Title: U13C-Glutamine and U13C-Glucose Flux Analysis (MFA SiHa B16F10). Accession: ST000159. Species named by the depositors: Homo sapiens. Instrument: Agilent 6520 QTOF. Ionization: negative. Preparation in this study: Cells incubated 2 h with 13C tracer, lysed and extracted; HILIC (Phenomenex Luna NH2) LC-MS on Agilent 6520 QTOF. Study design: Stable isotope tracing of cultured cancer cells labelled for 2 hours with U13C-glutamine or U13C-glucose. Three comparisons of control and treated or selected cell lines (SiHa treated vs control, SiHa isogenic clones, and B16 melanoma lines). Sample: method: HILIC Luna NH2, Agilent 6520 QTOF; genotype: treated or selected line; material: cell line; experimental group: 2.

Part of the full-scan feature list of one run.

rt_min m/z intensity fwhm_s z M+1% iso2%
7.58 331.267 1.3e3 20 - - -
7.59 78.918 1.7e3 31 - - -
7.59 267.000 1.3e3 22 - - -
7.61 384.122 3.6e3 52 - - -
7.61 177.037 2.2e3 37 - - -
7.61 728.543 1.1e3 42 - - -
7.63 173.092 2.1e3 59 - - -
7.66 743.541 2.0e3 57 - - -
7.66 717.528 1.2e3 25 - - -
7.66 120.040 1.1e3 8 - - -
7.68 361.139 1.6e3 57 - - -
7.68 328.063 1.5e3 31 - - -
7.68 965.660 1.3e3 49 - - -
7.69 238.022 1.1e3 9 - - -
7.71 530.116 1.1e3 42 - - -
7.73 147.063 2.5e3 55 - - -
7.73 848.612 1.4e3 61 - - -
7.74 399.095 3.3e3 55 - - -
7.74 464.234 1.4e3 40 - - -
7.76 497.202 2.7e3 55 1 40 -
7.76 349.071 1.1e3 8 - - -
7.78 354.032 2.5e3 50 - - -
7.78 393.140 1.7e3 50 - - -
7.78 171.000 1.2e3 8 - - -
7.79 331.265 1.4e3 33 - - -
7.81 121.028 2.2e3 46 - - -
7.83 465.164 1.8e3 7 - - -
7.83 220.060 1.1e3 41 - - -
7.83 793.562 1.1e3 38 - - -
7.86 776.561 1.6e3 24 - - -
7.86 291.099 1.1e3 34 - - -
7.88 839.556 2.6e3 63 1 62 -
7.88 275.106 1.5e3 114 - - -
7.89 276.054 2.2e3 42 - - -
7.89 218.019 1.5e3 9 - - -
7.89 325.031 1.4e3 16 - - -
7.91 385.095 1.4e3 15 - - -
7.93 190.052 3.2e3 44 - - -
7.93 435.081 1.5e3 3 - - -
7.93 203.075 1.2e3 12 - - -
7.93 434.130 1.1e3 17 - - -
7.93 120.045 1.1e3 10 - - -
7.94 343.036 2.6e3 35 - - -
7.94 367.242 1.4e3 18 - - -
7.94 215.034 1.3e3 10 - - -
7.94 286.101 1.1e3 8 - - -
7.96 763.524 2.6e3 18 1 57 -
7.98 372.152 1.7e3 43 - - -
7.98 275.102 1.5e3 14 - - -
7.98 286.977 1.4e3 21 - - -
7.99 134.059 3.3e3 47 - - -
7.99 227.199 1.6e3 67 - - -
7.99 325.035 1.5e3 16 - - -
7.99 286.975 1.5e3 25 - - -
7.99 274.052 1.2e3 15 - - -
7.99 684.602 1.2e3 16 - - -
8.01 465.169 1.7e3 10 - - -
8.04 408.174 1.4e3 26 - - -
8.04 272.097 1.1e3 28 - - -
8.04 337.076 1.1e3 15 - - -
8.06 790.546 1.2e3 39 - - -
8.08 763.522 2.3e3 16 - - -
8.08 352.114 1.1e3 22 - - -
8.08 277.076 1.1e3 6 - - -
8.08 337.081 1.1e3 18 - - -
8.09 304.131 2.4e3 21 - - -
8.09 232.921 1.5e3 21 - - -
8.09 352.108 1.2e3 30 - - -
8.13 168.017 1.1e3 13 - - -
8.14 286.098 1.5e3 13 - - -
8.14 168.075 1.2e3 57 - - -
8.14 292.016 1.1e3 22 - - -
8.16 258.916 1.3e3 10 - - -
8.18 265.045 3.5e3 21 - - -
8.18 375.151 1.8e3 23 - - -
8.18 465.171 1.6e3 24 - - -
8.18 275.094 1.2e3 9 - - -
8.19 330.118 2.2e3 19 - - -
8.19 140.030 2.0e3 20 - - -
8.19 171.135 1.1e3 56 - - -
8.19 200.051 1.1e3 25 - - -
8.21 259.090 2.9e3 21 - - -
8.23 465.161 1.3e3 10 - - -
8.23 155.943 1.1e3 17 - - -
8.26 307.105 1.2e3 19 - - -
8.26 238.024 1.1e3 17 - - -
8.26 304.062 1.1e3 16 - - -
8.26 286.094 1.1e3 11 - - -
8.31 120.040 1.4e3 15 - - -
8.33 802.591 1.3e3 57 - - -
8.34 821.584 1.5e3 10 - - -
8.34 846.618 1.2e3 25 - - -
8.34 183.960 1.1e3 11 - - -
8.38 372.146 1.1e3 7 - - -
8.39 187.104 1.2e3 31 - - -
8.39 217.031 1.1e3 11 - - -
8.41 181.964 2.6e3 23 - - -
8.41 220.052 1.4e3 10 - - -
8.41 805.598 1.2e3 17 - - -
8.41 685.602 1.1e3 97 - - -
8.46 751.545 2.1e3 84 - - -
8.46 686.602 1.1e3 33 1 48 -
8.46 390.126 1.1e3 15 - - -
8.48 700.526 2.4e3 66 1 46 -
8.48 684.598 2.1e3 112 - - -
8.48 242.078 2.0e3 72 - - -
8.49 519.110 2.2e3 65 - - -
8.49 465.166 1.2e3 30 - - -
8.51 124.997 2.2e3 13 - - -
8.51 753.547 1.2e3 67 - - -
8.53 316.108 1.1e3 9 - - -
8.54 804.599 2.2e3 65 - - -
8.54 391.120 1.8e3 62 - - -
8.54 289.061 1.3e3 8 - - -
8.54 777.561 1.3e3 96 - - -
8.54 312.907 1.1e3 22 - - -
8.56 778.560 2.6e3 54 - - -
8.56 292.070 2.2e3 86 - - -
8.58 276.049 1.4e3 24 - - -
8.59 217.029 1.3e3 43 - - -
8.61 326.031 1.3e3 16 - - -
8.63 263.056 1.6e3 15 - - -
8.63 797.557 1.5e3 93 - - -
8.63 805.601 1.1e3 28 - - -
8.64 465.171 1.2e3 7 - - -
8.66 132.083 1.1e3 22 - - -
8.68 124.991 2.1e3 25 - - -
8.68 796.552 1.6e3 54 - - -
8.68 752.543 1.5e3 62 - - -
8.68 822.575 1.2e3 35 - - -
8.69 573.493 1.6e3 56 - - -
8.69 574.493 1.5e3 70 - - -
8.69 210.929 1.2e3 33 - - -
8.69 828.581 1.1e3 23 - - -
8.71 220.052 1.3e3 15 - - -
8.71 807.590 1.1e3 73 - - -
8.73 637.208 1.7e3 119 - - -
8.73 316.060 1.3e3 29 - - -
8.74 774.533 2.3e3 101 - - -
8.74 263.051 2.0e3 12 - - -
8.74 755.552 1.2e3 56 - - -
8.76 776.559 2.1e3 103 - - -
8.76 779.564 1.5e3 69 - - -
8.76 787.546 1.1e3 16 - - -
8.78 572.495 1.7e3 69 - - -
8.79 636.210 1.5e3 117 - - -
8.81 175.084 2.5e3 7 - - -
8.81 284.267 1.1e3 19 - - -
8.83 176.036 2.0e3 29 - - -
8.83 775.538 1.2e3 102 - - -
8.84 288.064 2.3e3 25 - - -
8.84 795.554 1.5e3 103 - - -
8.84 756.554 1.2e3 71 1 59 -
8.84 373.124 1.1e3 26 - - -
8.86 571.494 3.5e3 66 - - -
8.86 175.081 3.1e3 6 - - -
8.86 329.092 2.5e3 29 - - -
8.86 332.091 1.5e3 32 - - -
8.88 176.007 2.6e3 48 - - -
8.88 120.042 1.7e3 33 - - -
8.89 372.145 1.6e3 25 - - -
8.89 289.058 1.4e3 20 - - -
8.89 726.540 1.3e3 54 - - -
8.89 828.572 1.1e3 37 - - -
8.91 754.548 2.3e3 69 - - -
8.91 682.585 1.5e3 115 - - -
8.93 635.207 2.7e3 121 - - -
8.93 262.059 1.2e3 31 - - -
8.93 164.066 1.2e3 23 - - -
8.94 782.564 3.1e3 89 - - -
8.94 343.093 1.3e3 37 - - -
8.94 132.009 1.1e3 22 - - -
8.96 786.545 1.1e3 19 - - -
8.98 809.575 1.3e3 89 - - -
8.98 784.572 1.2e3 57 - - -
8.98 967.999 1.2e3 47 - - -
8.98 132.082 1.1e3 23 - - -
8.99 341.027 1.2e3 33 - - -
8.99 810.565 1.1e3 15 - - -
9.01 445.195 1.1e3 8 - - -
9.03 783.571 2.4e3 91 - - -
9.03 339.032 2.3e3 42 - - -
9.04 794.549 2.8e3 110 - - -
9.04 521.119 1.1e3 14 - - -
9.06 157.118 1.1e3 19 - - -
9.06 262.059 1.1e3 11 - - -
9.08 120.043 1.5e3 57 - - -
9.08 157.121 1.2e3 49 - - -
9.08 1001.920 1.2e3 33 - - -
9.08 556.198 1.1e3 7 - - -
9.09 339.033 2.4e3 28 - - -
9.09 808.568 2.0e3 85 - - -
9.11 402.135 1.1e3 38 - - -
9.11 232.049 1.1e3 29 - - -
9.13 245.091 2.7e3 35 - - -
9.13 327.029 2.3e3 24 - - -
9.13 330.086 1.9e3 25 - - -
9.13 343.089 1.4e3 10 - - -
9.14 304.066 2.0e3 10 - - -
9.14 306.071 1.2e3 12 - - -
9.16 332.092 1.6e3 23 - - -
9.16 271.150 1.3e3 21 - - -
9.16 346.091 1.2e3 43 - - -
9.18 369.238 2.2e3 46 - - -
9.18 227.199 1.2e3 56 - - -
9.19 218.079 2.9e3 28 - - -
9.19 307.108 1.9e3 50 - - -
9.21 347.088 2.4e3 96 - - -
9.21 276.048 2.1e3 59 - - -
9.21 220.057 1.6e3 9 - - -
9.21 286.100 1.3e3 30 - - -
9.23 846.608 1.3e3 9 - - -
9.24 288.064 3.2e3 68 - - -
9.24 217.027 3.1e3 17 - - -
9.24 405.143 2.1e3 36 - - -
9.24 330.082 2.0e3 10 - - -
9.24 316.061 1.6e3 30 - - -
9.24 555.187 1.2e3 27 - - -
9.28 327.024 3.0e3 46 1 20 -
9.29 372.141 1.9e3 46 - - -
9.31 369.237 2.0e3 11 1 33 -
9.31 276.928 1.2e3 7 - - -
9.31 373.128 1.1e3 18 - - -
9.33 806.583 1.7e3 116 - - -
9.34 768.544 1.1e3 68 - - -
9.36 263.050 2.8e3 42 - - -
9.36 289.055 1.8e3 15 - - -
9.36 217.064 1.4e3 11 - - -
9.39 792.559 1.6e3 43 - - -
9.39 519.111 1.4e3 17 - - -
9.39 559.197 1.4e3 56 - - -
9.39 810.562 1.2e3 52 - - -
9.39 367.026 1.1e3 22 - - -
9.41 304.068 2.0e3 16 - - -
9.41 290.065 1.5e3 42 - - -
9.43 814.559 2.4e3 70 - - -
9.43 130.084 1.6e3 7 - - -
9.44 391.123 1.8e3 34 - - -
9.44 539.139 1.4e3 40 - - -
9.44 343.095 1.4e3 18 - - -
9.46 557.197 3.5e3 50 - - -
9.46 365.026 1.1e3 17 - - -
9.48 556.193 1.5e3 19 - - -
9.48 815.563 1.4e3 77 - - -
9.48 270.972 1.3e3 24 - - -
9.48 811.568 1.1e3 48 - - -
9.51 132.083 2.0e3 35 - - -
9.51 220.053 1.9e3 25 - - -
9.51 792.556 1.9e3 40 - - -
9.51 147.066 1.8e3 45 - - -
9.51 285.098 1.8e3 17 - - -
9.53 330.080 1.9e3 11 - - -
9.54 331.101 3.2e3 75 - - -
9.54 330.084 2.2e3 40 - - -
9.54 187.105 1.2e3 58 - - -
9.56 329.092 3.2e3 69 - - -
9.56 146.064 1.1e3 17 - - -
9.58 218.084 1.7e3 10 - - -
9.58 373.123 1.4e3 25 - - -
9.58 830.582 1.2e3 107 - - -
9.59 132.011 2.3e3 51 - - -
9.59 327.026 2.3e3 9 - - -
9.59 150.076 1.6e3 32 - - -
9.59 796.557 1.4e3 63 - - -
9.59 250.044 1.2e3 15 - - -
9.59 401.002 1.1e3 40 - - -
9.61 148.070 1.1e3 7 - - -
9.63 791.554 3.3e3 61 - - -
9.63 176.041 1.3e3 43 - - -
9.63 303.077 1.3e3 56 - - -
9.66 271.154 1.4e3 20 - - -
9.68 374.134 1.2e3 36 - - -
9.69 329.921 2.2e3 41 - - -
9.69 313.905 1.6e3 6 - - -
9.69 343.097 1.3e3 14 - - -
9.69 519.127 1.2e3 7 - - -
9.71 248.042 3.6e3 93 - - -
9.71 846.624 1.6e3 28 - - -
9.73 260.917 2.0e3 26 - - -
9.74 316.063 1.5e3 16 - - -
9.74 201.057 1.5e3 7 - - -
9.76 210.931 2.6e3 51 - - -
9.76 369.240 2.4e3 39 - - -
9.76 265.147 2.2e3 35 - - -
9.76 380.905 1.7e3 34 - - -
9.78 259.920 3.0e3 41 - - -
9.78 311.910 1.6e3 35 - - -
9.78 332.090 1.5e3 23 - - -
9.78 246.058 1.2e3 14 - - -
9.78 197.957 1.1e3 25 - - -
9.79 276.931 2.7e3 27 - - -
9.79 327.032 1.8e3 10 - - -
9.79 303.080 1.7e3 8 - - -
9.81 314.904 2.8e3 41 - - -
9.81 982.995 2.4e3 110 - - -
9.81 464.298 2.2e3 38 - - -
9.81 415.169 1.4e3 37 - - -
9.83 434.891 1.1e3 32 - - -
9.84 431.173 1.2e3 41 - - -
9.86 336.896 2.1e3 23 - - -
9.86 306.073 1.6e3 25 - - -
9.86 262.059 1.2e3 20 - - -
9.86 339.036 1.1e3 10 - - -
9.88 327.027 1.9e3 18 - - -
9.88 260.920 1.8e3 14 - - -
9.88 365.030 1.1e3 30 - - -
9.89 232.923 2.9e3 41 - - -
9.89 260.917 2.3e3 9 - - -
9.89 313.907 1.7e3 15 - - -
9.89 776.405 1.3e3 18 2 96 -
9.91 120.038 1.5e3 35 - - -
9.91 470.247 1.1e3 35 - - -
9.93 263.052 3.1e3 34 - - -
9.93 423.177 2.2e3 22 - - -
9.93 368.244 1.7e3 85 - - -
9.94 388.129 3.2e3 62 - - -
9.94 317.094 1.7e3 62 - - -
9.94 271.154 1.3e3 23 - - -
9.96 775.907 1.7e3 17 - - -
9.96 327.035 1.7e3 13 - - -
9.96 394.968 1.3e3 12 - - -
9.96 846.624 1.2e3 6 - - -
9.96 797.559 1.2e3 16 - - -
9.96 343.099 1.1e3 23 - - -
9.98 192.997 2.1e3 15 - - -
9.98 395.970 1.8e3 15 - - -
9.98 286.927 1.6e3 6 - - -
9.98 392.958 1.5e3 14 - - -
9.98 173.090 1.3e3 28 - - -
9.98 374.138 1.3e3 13 - - -
9.98 329.145 1.2e3 13 - - -
9.98 855.977 1.2e3 51 - - -
9.98 289.947 1.1e3 12 - - -
9.99 272.986 2.6e3 15 - - -
9.99 239.071 2.1e3 7 - - -
9.99 364.125 1.6e3 40 - - -
9.99 313.095 1.2e3 14 - - -
9.99 293.645 1.2e3 12 - - -
9.99 375.134 1.1e3 14 - - -
9.99 373.125 1.1e3 8 - - -
9.99 391.963 1.1e3 13 - - -
10.01 312.091 3.3e3 12 - - -
10.01 388.123 3.3e3 8 - - -
10.01 352.129 1.9e3 13 - - -
10.01 135.045 1.6e3 14 - - -
10.01 311.093 1.6e3 14 - - -
10.01 130.052 1.5e3 10 - - -
10.01 276.053 1.4e3 7 - - -
10.01 222.017 1.4e3 11 - - -
10.01 307.106 1.3e3 15 - - -
10.01 391.121 1.3e3 6 - - -
10.03 286.103 3.5e3 13 - - -
10.03 283.091 3.1e3 14 - - -
10.03 309.084 2.9e3 12 - - -
10.03 279.072 2.1e3 5 - - -
10.03 196.007 2.0e3 13 - - -
10.03 269.979 1.5e3 16 - - -
10.03 142.050 1.5e3 13 - - -
10.03 164.036 1.3e3 30 - - -
10.03 163.039 1.2e3 13 - - -
10.03 293.078 1.1e3 9 - - -
10.04 225.088 3.6e3 13 - - -
10.04 117.034 3.2e3 12 - - -
10.04 325.035 2.9e3 10 - - -
10.04 239.069 2.6e3 15 - - -
10.04 144.041 2.4e3 7 - - -
10.04 114.024 2.4e3 11 - - -
10.04 299.050 2.1e3 6 - - -
10.04 281.080 1.4e3 10 - - -
10.04 311.086 1.3e3 16 - - -
10.04 271.982 1.2e3 9 - - -
10.04 353.135 1.1e3 18 - - -
10.06 294.079 2.5e3 10 1 33 -
10.06 280.078 1.7e3 6 - - -
10.06 581.252 1.4e3 12 1 57 -
10.06 405.072 1.3e3 13 - - -
10.06 277.072 1.3e3 10 - - -
10.06 229.033 1.2e3 8 - - -
10.06 588.290 1.2e3 14 - - -
10.06 405.143 1.1e3 15 - - -
10.06 300.992 1.1e3 8 - - -
10.08 331.120 2.7e3 12 - - -
10.08 279.068 2.7e3 10 - - -
10.08 149.054 1.6e3 19 - - -
10.08 252.084 1.6e3 14 - - -
10.09 422.105 2.9e3 12 - - -
10.09 174.019 1.9e3 14 - - -
10.09 419.098 1.7e3 6 - - -
10.09 315.121 1.6e3 14 - - -
10.09 522.276 1.6e3 10 1 48 -
10.09 228.031 1.2e3 7 - - -
10.11 420.102 3.0e3 6 - - -
10.11 318.132 1.9e3 10 - - -
10.11 451.178 1.8e3 21 - - -
10.11 129.019 1.8e3 10 - - -
10.11 303.071 1.8e3 7 - - -
10.11 161.995 1.6e3 19 - - -
10.11 548.178 1.2e3 16 - - -
10.13 439.167 2.7e3 20 - - -
10.13 446.152 2.2e3 6 - - -
